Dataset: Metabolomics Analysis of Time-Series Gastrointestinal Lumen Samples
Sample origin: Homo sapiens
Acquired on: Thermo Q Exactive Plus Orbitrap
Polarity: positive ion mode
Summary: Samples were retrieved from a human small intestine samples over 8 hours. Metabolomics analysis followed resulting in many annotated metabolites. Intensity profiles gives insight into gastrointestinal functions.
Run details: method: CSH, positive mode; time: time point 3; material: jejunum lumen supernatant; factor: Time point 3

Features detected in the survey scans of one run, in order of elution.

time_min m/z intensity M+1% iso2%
3.30 693.4376 1.1e5 - -
3.30 125.9867 1.0e5 - -
3.31 449.2864 5.4e5 - -
3.31 214.0367 3.7e5 - -
3.31 489.3144 3.5e5 - -
3.31 121.0289 1.3e5 - -
3.31 196.2212 1.1e5 - -
3.32 534.3730 4.1e5 - -
3.32 590.4359 2.0e5 - -
3.32 576.4195 1.9e5 - -
3.32 295.3006 1.4e5 - -
3.32 400.3799 1.3e5 - -
3.32 458.4219 1.0e5 - -
3.32 142.0043 3.2e5 - -
3.32 196.1807 1.8e5 - -
3.32 341.3176 1.7e5 - -
3.32 315.2112 1.5e5 - -
3.32 158.0353 1.3e5 - -
3.33 214.1094 2.6e5 - -
3.34 596.4182 2.4e5 - -
3.35 214.1517 2.6e5 - -
3.35 302.1417 1.0e5 - -
3.36 564.4414 2.4e5 19 -
3.37 214.0307 5.4e5 - -
3.37 336.3274 3.3e5 - -
3.37 159.0272 1.5e5 - -
3.37 628.1967 1.4e5 - -
3.38 198.1775 2.7e5 - -
3.39 214.1196 1.2e5 - -
3.39 352.8990 2.0e5 - -
3.42 214.0362 4.1e5 - -
3.42 225.2101 1.4e5 - -
3.42 432.2406 1.1e5 - -
3.43 214.0679 1.5e5 - -
3.43 252.0467 1.2e5 - -
3.43 502.4119 1.0e5 - -
3.44 350.3066 7.5e5 24 -
3.44 703.5102 2.1e5 - -
3.44 196.1600 1.7e5 - -
3.44 466.8867 1.1e5 - -
3.44 398.8989 1.1e5 - -
3.45 701.6212 2.7e5 - -
3.45 144.1751 1.2e5 - -
3.45 217.1057 1.1e5 - -
3.46 131.1629 5.2e5 - -
3.46 590.4568 1.2e5 - -
3.46 488.8745 1.1e5 - -
3.47 214.0331 6.3e5 8 -
3.47 659.4846 1.9e5 93 -
3.47 414.8697 1.1e5 - -
3.48 214.1502 5.8e5 - -
3.48 637.4708 1.9e5 79 -
3.48 450.3424 1.8e5 - -
3.48 568.4293 1.3e5 - -
3.48 196.2191 1.0e5 - -
3.48 142.1595 1.0e5 - -
3.49 615.4572 2.9e5 - -
3.49 534.8744 1.1e5 - -
3.50 121.0288 4.8e5 - -
3.50 214.1445 4.4e5 - -
3.51 449.3391 5.8e5 - -
3.51 481.2553 4.6e5 - -
3.51 261.1496 3.7e5 - -
3.51 209.0814 3.0e5 - -
3.51 593.4443 2.6e5 - -
3.51 191.0709 2.5e5 - -
3.51 458.3490 2.1e5 - -
3.51 549.2429 2.1e5 - -
3.51 123.0992 2.0e5 - -
3.51 200.8831 1.6e5 - -
3.51 123.1018 1.0e5 - -
3.51 135.1020 7.4e5 - -
3.51 637.3709 3.3e5 - -
3.51 615.3889 3.2e5 - -
3.51 819.5207 3.0e5 - -
3.51 820.5236 2.7e5 - -
3.51 197.1683 1.1e5 - -
3.52 454.2946 2.2e5 - -
3.52 571.4312 2.0e5 - -
3.54 444.4066 2.6e5 - -
3.54 549.4177 2.1e5 - -
3.54 259.1913 2.1e5 - -
3.54 409.2730 2.7e5 - -
3.54 124.0873 1.6e5 - -
3.54 626.3508 1.4e5 - -
3.54 402.3593 1.2e5 - -
3.55 214.0298 3.6e5 - -
3.55 527.4046 1.7e5 - -
3.55 166.0980 1.3e5 - -
3.56 447.4323 4.2e5 30 -
3.56 405.3853 4.0e5 34 -
3.56 441.3352 3.1e5 - -
3.56 196.1796 1.7e5 - -
3.57 461.4480 3.1e5 - -
3.57 658.4448 1.8e5 - -
3.57 214.0361 4.0e5 - -
3.57 395.3147 2.2e5 - -
3.57 505.3914 1.6e5 - -
3.58 398.8989 1.2e5 - -
3.58 460.2710 1.1e5 - -
3.58 196.1187 1.0e5 - -
3.59 171.1497 3.8e5 - -
3.59 356.9106 2.6e5 - -
3.59 466.8867 1.5e5 - -
3.61 471.3960 2.8e5 - -
3.61 516.4543 1.5e5 - -
3.61 750.6029 1.5e5 - -
3.61 534.8743 1.2e5 - -
3.61 493.3779 1.1e5 - -
3.61 420.8864 2.3e5 - -
3.61 490.4273 1.7e5 22 -
3.61 540.8912 1.4e5 - -
3.61 252.0467 1.1e5 - -
3.62 196.1619 1.7e5 - -
3.64 142.0043 3.0e5 - -
3.64 346.8821 1.5e5 - -
3.64 198.1968 1.1e5 - -
3.64 210.0591 1.1e5 - -
3.64 381.2992 1.0e5 - -
3.64 173.0791 1.0e5 - -
3.64 214.1094 2.2e5 - -
3.64 449.3241 1.7e5 - -
3.64 217.1057 1.3e5 - -
3.64 258.1507 9.9e4 - -
3.65 225.2101 1.7e5 - -
3.66 472.9036 1.9e5 - -
3.66 488.8742 1.6e5 - -
3.66 608.8786 1.2e5 - -
3.67 214.0300 4.0e5 - -
3.67 213.2282 1.3e5 - -
3.68 407.3508 4.9e5 30 -
3.68 647.5148 1.4e5 - -
3.68 164.1369 1.1e5 - -
3.69 430.4268 3.5e5 42 -
3.69 478.8451 1.0e5 - -
3.70 430.9152 3.6e5 - -
3.70 424.8983 1.5e5 - -
3.71 239.2256 1.2e5 - -
3.71 197.1683 1.0e5 - -
3.71 214.1493 5.9e5 - -
3.71 142.0043 3.7e5 - -
3.71 312.3273 1.9e5 - -
3.71 214.1129 1.8e5 - -
3.71 414.8697 1.2e5 - -
3.72 624.4490 1.6e5 31 -
3.72 158.0199 1.1e5 - -
3.74 218.9206 1.7e5 - -
3.74 216.9235 4.7e5 - -
3.74 300.1458 4.3e5 - -
3.74 677.4614 1.9e5 - -
3.74 167.0346 1.5e5 - -
3.74 180.1026 1.4e5 - -
3.74 214.1164 1.4e5 - -
3.74 458.4220 1.2e5 - -
3.74 214.0606 1.1e5 - -
3.74 140.9979 1.0e5 - -
3.74 152.9476 1.0e5 - -
3.75 236.1684 7.9e5 13 -
3.75 140.0687 7.1e5 - -
3.75 489.3143 5.0e5 23 -
3.75 576.4193 3.9e5 33 -
3.75 590.4350 3.3e5 - -
3.75 210.1106 2.5e5 - -
3.75 534.3722 2.4e5 - -
3.75 672.5065 2.2e5 - -
3.75 506.3410 2.1e5 - -
3.75 518.3230 2.0e5 - -
3.75 496.3416 1.9e5 - -
3.75 391.2559 1.6e5 - -
3.75 294.2438 1.4e5 - -
3.75 614.4106 1.4e5 35 -
3.75 280.1636 1.3e5 - -
3.75 196.0953 1.2e5 - -
3.75 260.1521 1.1e5 - -
3.75 411.3414 1.0e5 - -
3.75 170.1180 9.9e4 - -
3.76 182.1910 5.7e5 - -
3.76 376.2987 3.1e5 - -
3.76 158.9647 2.7e5 - -
3.76 241.1744 2.5e5 - -
3.76 425.4476 2.2e5 - -
3.76 459.2022 2.2e5 - -
3.76 439.4633 1.8e5 - -
3.76 396.3960 1.8e5 - -
3.76 297.2627 1.5e5 - -
3.76 321.3164 1.4e5 - -
3.76 315.2112 1.2e5 - -
3.76 388.3435 1.2e5 - -
3.76 218.1521 1.1e5 - -
3.76 141.1391 1.1e5 - -
3.76 125.9866 1.0e5 - -
3.77 131.1628 5.3e5 - -
3.77 695.5127 3.9e5 - -
3.77 320.2572 3.4e5 - -
3.77 673.5318 3.0e5 - -
3.77 336.2520 2.5e5 - -
3.77 350.2552 2.1e5 - -
3.77 527.1900 2.0e5 - -
3.77 702.2153 1.7e5 62 32
3.77 298.2750 1.4e5 - -
3.77 451.3624 1.3e5 - -
3.77 372.3205 1.1e5 - -
3.77 232.1151 1.0e5 - -
3.77 259.1484 5.8e5 - -
3.77 359.3281 1.6e5 - -
3.78 214.1094 2.6e5 - -
3.78 343.3331 2.5e5 - -
3.78 121.0288 1.4e5 - -
3.78 159.0272 1.3e5 - -
3.78 466.3819 1.2e5 - -
3.79 442.4269 5.4e5 27 -
3.79 198.1775 2.9e5 - -
3.79 319.3370 1.7e5 - -
3.79 142.1595 1.2e5 - -
3.79 302.1416 1.2e5 - -
3.79 460.2713 1.1e5 - -
3.80 419.3508 5.2e5 28 -
3.80 449.3390 4.3e5 26 -
3.80 750.6027 1.2e5 61 -
3.80 803.5466 5.9e5 - -
3.80 415.2739 3.5e5 - -
3.80 214.0679 1.5e5 - -
3.80 805.5522 1.1e5 - -
3.81 142.0043 3.7e5 - -
3.81 374.3430 1.2e5 - -
3.82 144.9827 1.1e5 - -
3.83 122.0968 1.0e5 - -
3.83 214.1461 6.7e5 - -
3.83 138.1282 1.3e5 - -
3.84 196.1598 1.6e5 - -
3.84 200.9529 1.0e5 - -
3.85 142.9967 2.4e5 - -
3.85 992.7434 1.9e5 - -
3.85 158.0197 1.0e5 - -
3.86 214.0308 5.6e5 - -
3.86 592.4725 2.0e5 38 -
3.87 258.1508 1.3e5 - -
3.87 993.7473 1.1e5 - -
3.88 589.4520 2.8e5 - -
3.88 502.3465 2.6e5 47 -
3.88 603.4674 2.2e5 - -
3.88 547.4046 2.0e5 - -
3.88 239.2256 1.3e5 - -
3.88 997.6985 1.3e5 60 -
3.88 178.1234 1.2e5 - -
3.89 804.5504 3.1e5 - -
3.89 507.4257 1.3e5 - -
3.90 463.3550 1.1e5 - -
3.90 284.9113 9.9e4 - -
3.90 457.2731 1.6e5 - -
3.90 831.5773 1.4e5 76 -
3.90 366.3237 1.0e5 - -
3.90 196.2214 9.9e4 - -
3.91 506.4225 3.8e5 - -
3.91 520.4381 2.9e5 - -
3.92 237.0771 1.2e5 - -
3.93 131.1629 5.4e5 - -
3.93 196.1807 1.8e5 - -
3.93 534.8745 1.4e5 - -
3.93 198.1967 1.3e5 - -
3.93 214.1163 1.1e5 - -
3.93 158.0352 1.1e5 - -
3.93 214.1061 5.1e5 - -
3.93 442.3026 2.9e5 - -
3.94 135.1020 5.9e5 - -
3.94 252.0467 2.0e5 - -
3.94 521.4414 1.2e5 - -
3.95 420.3204 2.9e5 - -
3.97 214.0362 4.2e5 - -
3.97 140.9977 1.0e5 - -
3.97 602.8624 9.9e4 - -
3.99 200.1927 1.6e5 - -
3.99 346.8821 1.5e5 - -
3.99 214.0644 1.1e5 - -
3.99 661.4671 1.0e5 - -
3.99 237.0773 1.1e5 - -
3.99 215.1058 1.1e5 - -
4.00 352.8990 2.4e5 - -
4.00 937.5840 1.7e5 63 -
4.00 530.8626 1.0e5 - -
4.01 356.9107 2.9e5 - -
4.03 962.6758 3.6e5 69 20
4.03 158.0353 1.3e5 - -
4.03 196.1188 1.1e5 - -
4.03 488.8743 1.7e5 - -
4.03 414.8699 1.1e5 - -
4.04 214.1196 1.0e5 - -
4.05 210.0591 1.1e5 - -
4.05 456.8578 1.1e5 - -
4.06 420.8865 2.8e5 - -
4.06 729.5809 1.8e5 56 -
4.06 436.3291 1.4e5 - -
4.06 214.1163 1.5e5 - -
4.07 214.9579 1.8e5 - -
4.07 213.2280 1.7e5 - -
4.08 164.1369 1.1e5 - -
4.08 391.3175 1.0e5 - -
4.09 475.4641 6.4e5 32 -
4.09 433.4167 5.3e5 29 -
4.09 489.4798 4.0e5 49 -
4.09 173.0791 1.2e5 - -
4.09 135.1021 6.0e5 - -
4.09 481.3786 2.6e5 - -
4.09 504.4541 1.5e5 - -
4.10 472.9039 2.0e5 - -
4.11 366.3744 3.6e5 27 -
4.11 614.4111 1.1e5 - -
4.11 130.1618 1.0e5 - -
4.12 499.4276 4.6e5 34 -
4.12 544.4861 2.7e5 45 -
4.12 521.4099 2.6e5 34 -
4.12 294.9400 2.0e5 - -
4.12 252.0467 2.0e5 - -
4.12 498.9026 1.1e5 - -
4.12 600.5482 1.0e5 - -
4.13 196.1620 1.2e5 - -
4.13 598.8500 1.0e5 - -
4.14 196.1598 1.5e5 - -
4.15 362.9276 5.0e5 - -
4.15 278.8943 2.2e5 - -
4.15 217.1056 1.7e5 - -
4.15 466.8868 1.6e5 - -
4.15 258.1507 1.3e5 - -
4.15 517.3462 4.7e5 29 -
4.15 604.4513 4.4e5 40 -
4.15 618.4671 4.0e5 36 -
4.15 562.4044 3.2e5 35 -
4.15 398.8990 1.4e5 - -
4.15 198.1956 1.2e5 - -
4.16 214.0345 6.0e5 - -
4.17 214.1514 2.6e5 - -
4.17 540.8913 1.7e5 - -
4.18 297.2914 1.5e5 - -
4.19 225.2101 1.9e5 - -
4.21 214.0308 5.0e5 - -
4.21 214.0678 1.4e5 - -
4.21 140.0687 1.1e5 - -
4.21 158.0354 1.1e5 - -
4.21 776.2347 1.1e5 67 36
4.21 524.8451 1.0e5 - -
4.22 697.5279 2.0e5 49 -
4.22 424.8982 1.9e5 - -
4.23 135.1021 7.4e5 - -
4.23 214.0643 1.6e5 - -
4.23 130.1618 1.0e5 - -
4.25 196.2202 1.0e5 - -
4.25 214.1095 2.9e5 - -
4.25 237.0771 1.2e5 - -
4.26 215.1058 1.2e5 - -
4.28 430.9153 4.2e5 - -
4.28 178.1345 1.0e5 - -
4.28 198.1968 1.3e5 - -
4.28 608.8789 1.2e5 - -
4.28 142.1596 1.0e5 - -
4.29 135.1021 6.4e5 - -
4.30 197.1683 1.0e5 - -
4.31 869.6515 5.6e5 59 -
4.31 723.5440 1.0e5 - -
4.33 214.1475 6.7e5 - -
4.33 541.3439 1.3e5 - -
4.33 516.4640 1.2e5 - -
4.34 457.3904 6.7e5 34 -
4.34 615.3478 4.6e5 30 -
4.34 530.4799 3.9e5 36 -
4.34 537.3313 3.8e5 33 32
4.34 214.0679 1.5e5 - -
4.34 677.3187 1.5e5 - -
4.34 450.3598 1.3e5 - -
4.34 422.3279 1.3e5 - -
4.34 683.3349 1.2e5 - -
4.34 416.3750 1.1e5 - -
4.35 139.1235 6.6e5 - -
4.35 534.4535 2.8e5 45 -
4.35 350.2554 2.7e5 - -
4.35 751.3230 1.9e5 53 -
4.35 225.1968 1.8e5 - -
4.35 605.3198 1.7e5 - -
4.35 609.3312 1.7e5 - -
4.35 494.4130 1.6e5 - -
4.35 710.4929 1.6e5 - -
4.35 298.2752 1.5e5 - -
4.35 196.1598 1.4e5 - -
4.35 741.2946 1.1e5 - -
4.35 196.1183 1.1e5 - -
4.35 230.1412 1.0e5 - -
4.35 138.1282 1.6e5 - -
4.35 472.4742 1.5e5 - -
4.36 436.3292 1.3e5 - -
4.36 871.6583 1.1e5 - -
4.37 180.1601 1.4e5 - -
4.37 429.3740 1.2e5 - -
4.37 138.0919 9.9e4 - -
4.38 214.0357 5.7e5 - -
4.38 548.4692 1.9e5 - -
4.38 469.3670 1.8e5 - -
4.38 196.1808 1.8e5 - -
4.38 198.1967 1.4e5 - -
4.38 158.0352 1.2e5 - -
4.38 422.8836 1.1e5 - -
4.39 472.4381 3.7e5 36 -
